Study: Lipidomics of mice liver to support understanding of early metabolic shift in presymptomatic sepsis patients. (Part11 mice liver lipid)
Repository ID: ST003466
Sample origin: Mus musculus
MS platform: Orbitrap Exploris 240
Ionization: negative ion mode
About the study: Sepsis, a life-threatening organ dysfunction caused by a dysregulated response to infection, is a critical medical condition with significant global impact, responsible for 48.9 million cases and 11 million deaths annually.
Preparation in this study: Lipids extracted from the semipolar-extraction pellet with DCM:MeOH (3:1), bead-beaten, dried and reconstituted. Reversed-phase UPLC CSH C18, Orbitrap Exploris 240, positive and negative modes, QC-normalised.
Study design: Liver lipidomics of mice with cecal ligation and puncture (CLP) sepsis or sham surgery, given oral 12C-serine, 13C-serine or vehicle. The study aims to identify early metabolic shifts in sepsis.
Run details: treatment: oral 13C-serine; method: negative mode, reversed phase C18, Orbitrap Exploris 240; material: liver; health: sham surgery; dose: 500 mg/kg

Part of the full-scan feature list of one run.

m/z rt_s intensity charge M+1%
1028.193 480 9.7e4 - -
1113.227 480 7.5e4 1 99
1057.098 480 7.4e4 - -
1029.098 480 7.0e4 - -
1075.112 480 6.9e4 - -
1012.231 480 6.5e4 - -
1028.097 480 6.2e4 - -
1132.150 480 6.1e4 - -
614.085 480 5.8e4 - -
1065.212 481 1.9e5 1 90
1080.112 481 1.2e5 1 84
225.025 481 1.1e5 - -
1037.210 481 9.2e4 1 71
976.232 481 7.9e4 - -
232.915 481 7.3e4 - -
462.116 481 7.0e4 - -
1134.149 481 6.7e4 - -
446.905 481 6.0e4 - -
310.870 481 6.0e4 - -
1066.066 481 6.0e4 - -
977.230 481 3.0e5 1 87
297.047 481 2.5e5 1 26
240.059 481 1.8e5 - -
993.201 481 1.8e5 1 87
1063.229 481 1.6e5 1 92
241.056 481 1.6e5 - -
434.872 481 1.3e5 - -
1068.066 481 1.1e5 - -
1076.110 481 8.0e4 - -
669.119 481 6.3e4 - -
387.097 482 3.5e5 - -
1078.113 482 1.1e5 - -
1177.159 482 8.9e4 1 84
985.213 482 8.5e4 1 65
1026.443 482 6.0e4 - -
997.125 482 5.8e4 - -
1090.105 483 2.6e5 1 78
995.199 483 2.5e5 1 62
884.469 483 2.0e5 1 49
1092.426 483 1.7e5 - -
